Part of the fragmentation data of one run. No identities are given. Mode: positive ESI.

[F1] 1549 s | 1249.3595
masses = { 1200.410, 1202.988, 1190.917, 1161.059, 1209.829, 1214.054, 1228.625, 1232.648, 1164.545, 429.154, 1205.347, 461.856, 1216.314, 1198.990, 1218.383, 1231.386, 928.297, 655.223 };
heights = { 100.0, 38.5, 21.4, 20.9, 20.3, 15.7, 12.0, 10.3, 10.2, 10.1, 9.4, 6.4, 6.3, 6.2, 5.9, 5.4, 5.0, 5.0 };

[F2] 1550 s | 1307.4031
masses = { 237.080, 238.080, 223.065, 239.077, 207.069, 225.044, 311.097, 221.086, 207.032, 312.097, 886.646 };
heights = { 100.0, 18.9, 11.2, 10.3, 6.2, 4.1, 3.0, 2.9, 2.8, 2.1, 2.1 };

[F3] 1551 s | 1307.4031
masses = { 1053.254, 1201.283, 429.112, 355.088, 311.103, 445.238, 1127.343, 905.329, 683.322, 312.208, 1276.455, 979.312, 829.590, 607.310, 371.172, 681.185, 280.995, 459.280 };
heights = { 100.0, 75.0, 67.8, 67.5, 67.2, 55.8, 53.0, 52.3, 48.3, 45.8, 45.6, 44.3, 42.9, 40.2, 36.6, 35.1, 34.0, 33.7 };

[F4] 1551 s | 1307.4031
masses = { 237.080, 238.081, 223.064, 207.070, 311.099, 225.043, 281.050, 207.031, 224.065, 239.101, 273.794, 971.707, 226.045, 599.230 };
heights = { 100.0, 17.8, 11.2, 9.1, 3.9, 3.4, 2.9, 2.7, 2.3, 2.2, 2.2, 2.1, 2.1, 2.1 };

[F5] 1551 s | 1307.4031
masses = { 311.132, 429.159, 354.986, 371.207, 1200.146, 904.344, 682.258, 977.314, 1052.294, 459.153, 607.146, 1126.322, 903.362, 978.353, 356.102, 341.029, 1275.389, 312.198 };
heights = { 100.0, 51.0, 49.5, 45.9, 41.3, 38.8, 34.5, 34.2, 33.8, 32.7, 29.9, 28.4, 28.2, 26.4, 25.0, 24.5, 24.4, 24.3 };

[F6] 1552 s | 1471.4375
masses = { 237.080, 238.081, 225.043, 223.063, 311.099, 379.712, 316.682, 464.875, 274.782, 236.863, 785.830, 976.507, 444.440, 916.536, 375.174, 501.938, 622.607, 159.887 };
heights = { 100.0, 16.9, 11.8, 10.6, 8.2, 7.5, 7.2, 7.1, 7.1, 7.0, 6.9, 6.8, 6.8, 6.5, 6.5, 6.4, 6.3, 6.1 };

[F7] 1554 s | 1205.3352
masses = { 429.074, 355.009, 430.083, 431.100, 340.948, 503.110, 505.030, 281.041, 504.164, 356.030, 1187.845, 283.050, 342.021, 282.116, 1188.477, 357.065, 505.983, 432.082 };
heights = { 100.0, 75.9, 67.6, 55.3, 45.1, 43.1, 40.6, 34.5, 34.1, 33.8, 31.5, 20.8, 20.5, 19.1, 18.9, 17.3, 16.7, 16.0 };

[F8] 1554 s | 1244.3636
masses = { 1191.886, 1211.593, 1212.921, 1227.126, 883.539, 1233.557, 1194.561, 1101.058, 333.401, 1159.786, 945.852, 1228.221, 1238.567, 1241.737, 1113.062, 1190.941 };
heights = { 100.0, 99.5, 88.3, 86.1, 74.4, 67.0, 62.0, 61.2, 50.6, 48.1, 43.2, 37.2, 36.5, 29.7, 24.2, 10.7 };

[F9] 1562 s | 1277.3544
masses = { 281.051, 221.085, 149.045, 355.071, 341.018, 225.043, 299.061, 359.030, 285.011, 266.999, 207.033, 400.984, 356.072, 342.018, 415.035, 147.066, 239.096, 282.051 };
heights = { 100.0, 95.6, 71.4, 71.3, 69.9, 61.6, 52.0, 45.6, 37.5, 31.8, 26.1, 25.6, 23.1, 23.0, 22.4, 20.0, 20.0, 17.7 };

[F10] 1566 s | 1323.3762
masses = { 1274.288, 1296.532, 1282.407, 1293.664, 933.878, 1238.778, 1297.480, 429.327, 1100.287, 1054.534, 355.062, 388.020, 1308.948, 878.829, 1303.629, 506.939, 430.008, 1292.322 };
heights = { 100.0, 37.4, 31.9, 30.5, 28.3, 24.6, 24.2, 21.9, 21.4, 18.3, 16.2, 14.7, 12.5, 10.5, 10.3, 9.2, 8.7, 8.0 };

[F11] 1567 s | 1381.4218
masses = { 237.080, 238.081, 223.064, 239.077, 225.043, 207.070, 221.085, 1132.486, 656.049, 163.059, 634.758, 529.727, 93.091, 800.237, 669.040, 361.374, 710.599, 143.113 };
heights = { 100.0, 15.7, 10.8, 10.4, 5.6, 5.0, 4.3, 2.7, 2.6, 2.6, 2.5, 2.4, 2.3, 2.3, 2.2, 2.2, 2.1, 2.1 };

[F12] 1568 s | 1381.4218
masses = { 1053.232, 355.121, 385.211, 311.200, 1127.322, 905.212, 829.158, 1275.287, 1201.207, 979.240, 1350.291, 429.128, 1322.133, 683.284, 1052.385, 445.140, 831.109, 371.083 };
heights = { 100.0, 91.8, 86.9, 75.0, 66.9, 62.1, 61.5, 61.0, 60.8, 55.1, 49.5, 49.0, 45.8, 45.7, 45.6, 45.6, 44.2, 42.3 };

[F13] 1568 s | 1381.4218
masses = { 237.080, 238.080, 223.064, 207.069, 225.044, 221.085, 311.097, 149.044, 207.033, 299.065, 281.051, 224.064 };
heights = { 100.0, 17.0, 11.4, 8.3, 5.8, 5.0, 4.7, 4.0, 3.6, 2.3, 2.2, 2.1 };

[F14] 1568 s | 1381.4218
masses = { 1052.404, 311.202, 429.092, 355.074, 978.151, 1274.295, 1051.364, 1200.409, 1126.397, 904.339, 371.177, 681.154, 829.428, 1125.585, 608.244, 385.178, 459.196, 607.278 };
heights = { 100.0, 95.8, 88.9, 84.7, 78.3, 61.6, 58.5, 58.5, 57.3, 54.8, 53.7, 44.7, 42.5, 39.2, 39.1, 36.3, 36.1, 35.8 };

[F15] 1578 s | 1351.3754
masses = { 221.085, 281.052, 149.045, 225.043, 341.018, 355.070, 299.062, 359.029, 285.010, 239.095, 207.033, 267.000, 282.052, 342.020, 147.066, 400.986, 344.976, 415.036 };
heights = { 100.0, 86.8, 73.7, 70.9, 67.2, 59.5, 57.3, 37.0, 36.9, 28.8, 28.2, 24.6, 22.7, 21.0, 20.4, 19.2, 19.1, 19.0 };

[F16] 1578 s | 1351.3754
masses = { 281.051, 221.085, 149.045, 355.071, 225.043, 341.018, 299.062, 359.029, 285.011, 266.999, 282.052, 207.032, 342.018, 239.095, 147.066, 415.037, 400.985, 356.072 };
heights = { 100.0, 95.2, 74.8, 73.7, 73.6, 72.1, 55.5, 51.5, 46.3, 37.1, 27.1, 26.7, 23.8, 23.4, 22.0, 22.0, 20.7, 20.3 };

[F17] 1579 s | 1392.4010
masses = { 1356.814, 1292.033, 1335.381, 1376.148, 1363.670, 1331.708, 1354.243, 1333.676, 1045.066, 1365.468, 1375.109, 1057.072, 1339.687 };
heights = { 100.0, 84.0, 77.1, 72.5, 70.0, 54.2, 46.7, 46.4, 39.4, 39.4, 34.3, 33.9, 10.5 };

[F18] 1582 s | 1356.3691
masses = { 431.143, 355.078, 357.066, 432.157, 430.050, 356.107, 506.086, 433.055, 428.999, 505.161, 507.194, 281.025, 358.032, 503.129, 326.990, 504.232, 1338.721, 283.060 };
heights = { 100.0, 86.0, 81.2, 73.9, 50.8, 48.8, 42.5, 41.5, 40.0, 36.9, 35.1, 30.3, 27.5, 26.6, 25.7, 23.6, 22.4, 21.3 };

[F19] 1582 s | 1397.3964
masses = { 1347.526, 429.169, 1390.522, 1379.704, 1334.051, 1355.096, 1337.447, 1351.526, 1311.950, 1308.721, 1145.890, 341.286, 1348.615, 1385.513, 1281.606 };
heights = { 100.0, 91.2, 88.1, 67.7, 60.0, 56.7, 56.5, 39.3, 37.6, 32.8, 24.9, 20.9, 19.5, 14.8, 12.9 };

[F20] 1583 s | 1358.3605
masses = { 432.181, 431.123, 357.128, 433.168, 356.140, 358.172, 429.094, 430.161, 505.247, 343.107, 434.206, 506.215, 355.144, 507.116, 1341.385, 359.161 };
heights = { 100.0, 84.9, 76.2, 73.3, 52.5, 51.4, 50.4, 44.3, 44.2, 40.6, 40.0, 37.8, 37.2, 36.4, 35.9, 35.7 };

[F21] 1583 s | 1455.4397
masses = { 1201.465, 1275.410, 355.033, 1200.424, 1127.374, 370.924, 978.475, 311.164, 1053.350, 1396.335, 830.370, 429.196, 430.212, 977.383, 459.146, 385.175, 1423.624, 1349.420 };
heights = { 100.0, 73.6, 73.3, 72.9, 67.3, 60.6, 49.5, 47.3, 44.8, 44.6, 44.5, 42.0, 41.7, 41.5, 38.2, 36.4, 36.3, 35.3 };

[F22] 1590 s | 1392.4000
masses = { 1376.097, 741.700, 1046.093, 1386.040, 1206.007, 1332.056, 1367.438, 1338.553, 707.768, 1328.052, 1128.066, 1157.040, 1390.462, 867.553, 1346.803, 1385.303, 1245.569, 572.489 };
heights = { 100.0, 76.5, 64.7, 60.4, 58.2, 52.1, 51.7, 51.5, 44.7, 44.3, 37.5, 37.3, 33.9, 31.6, 29.0, 28.9, 28.5, 27.1 };

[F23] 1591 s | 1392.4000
masses = { 1374.179, 1326.053, 1327.187, 1334.533, 1108.961, 1342.023, 1307.537, 1357.401, 1080.123, 1346.585, 841.747, 409.209, 1333.784, 1040.793, 1126.275, 1356.779, 1375.728, 1384.201 };
heights = { 100.0, 75.9, 74.0, 57.6, 55.7, 46.1, 45.7, 43.9, 41.8, 34.4, 32.0, 31.3, 27.9, 26.8, 25.5, 25.2, 22.0, 21.6 };

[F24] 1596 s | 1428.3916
masses = { 355.053, 431.136, 429.034, 430.162, 357.046, 503.109, 356.084, 504.108, 341.106, 505.200, 432.103, 343.125, 324.981, 342.068, 506.229, 1410.187, 433.140, 359.125 };
heights = { 100.0, 96.8, 93.9, 77.8, 63.2, 51.8, 51.1, 43.2, 39.9, 31.5, 30.4, 28.7, 26.6, 23.1, 19.8, 19.2, 15.3, 14.2 };

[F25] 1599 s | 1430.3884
masses = { 221.085, 149.046, 281.049, 225.046, 874.404, 382.001, 346.969, 220.941, 1233.059, 338.001, 226.039, 285.815, 315.332, 350.906, 280.961, 390.852, 169.991, 336.364 };
heights = { 100.0, 96.3, 81.4, 73.2, 69.2, 68.7, 67.6, 67.5, 66.3, 64.3, 63.8, 62.2, 59.5, 58.5, 55.7, 53.7, 53.7, 51.7 };

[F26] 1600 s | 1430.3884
masses = { 1430.408, 431.089, 357.176, 355.141, 356.118, 432.044, 505.213, 429.075, 430.157, 343.018, 506.209, 358.201, 504.422, 503.136, 341.079, 342.074, 359.126, 507.175 };
heights = { 100.0, 11.1, 10.8, 10.7, 9.2, 6.8, 6.6, 5.8, 5.6, 5.6, 5.3, 5.2, 4.2, 4.0, 3.5, 3.1, 3.0, 2.9 };

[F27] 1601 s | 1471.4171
masses = { 1422.144, 1452.203, 1454.072, 1453.179, 925.711, 1301.696, 1145.165, 1393.228, 1285.372, 1383.171, 1332.066, 1422.785, 1199.403, 504.142, 1431.329, 1200.538, 1428.907, 1057.987 };
heights = { 100.0, 67.3, 65.1, 32.1, 17.6, 15.7, 14.8, 13.4, 11.9, 10.5, 10.3, 9.9, 9.3, 8.8, 8.7, 8.6, 8.3, 7.9 };

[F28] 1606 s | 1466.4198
masses = { 1364.042, 1450.628, 1412.137, 1418.453, 1414.475, 909.593, 1421.066, 1389.499, 1415.910, 1448.993, 1233.698, 1440.188 };
heights = { 100.0, 75.1, 64.9, 51.0, 44.7, 30.1, 27.7, 22.3, 20.8, 13.9, 11.1, 8.2 };

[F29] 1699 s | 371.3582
masses = { 244.230, 260.220, 258.224, 288.256, 216.191, 274.259, 245.228, 259.241, 204.176, 243.227, 162.134, 234.250, 135.168, 136.117, 161.179, 289.227, 230.193, 261.213 };
heights = { 100.0, 66.9, 57.8, 52.2, 52.0, 51.2, 51.1, 47.7, 44.0, 43.4, 42.7, 38.8, 38.6, 35.8, 35.1, 33.4, 33.0, 32.6 };

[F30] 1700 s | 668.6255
masses = { 370.377, 371.353, 369.367, 311.240, 651.634, 659.818, 283.291, 650.565, 594.471, 273.899, 613.222, 333.218, 610.514, 320.344 };
heights = { 100.0, 60.6, 50.7, 25.5, 25.3, 23.0, 15.4, 14.2, 2.7, 2.6, 2.3, 2.2, 2.2, 2.1 };

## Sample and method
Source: Homo sapiens
MS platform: LTQ Velos ETD
Run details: method: lipidomics LC-MS/MS positive mode; clinical group: reference population (no known metabolic disease); material: cerebrospinal fluid
Title: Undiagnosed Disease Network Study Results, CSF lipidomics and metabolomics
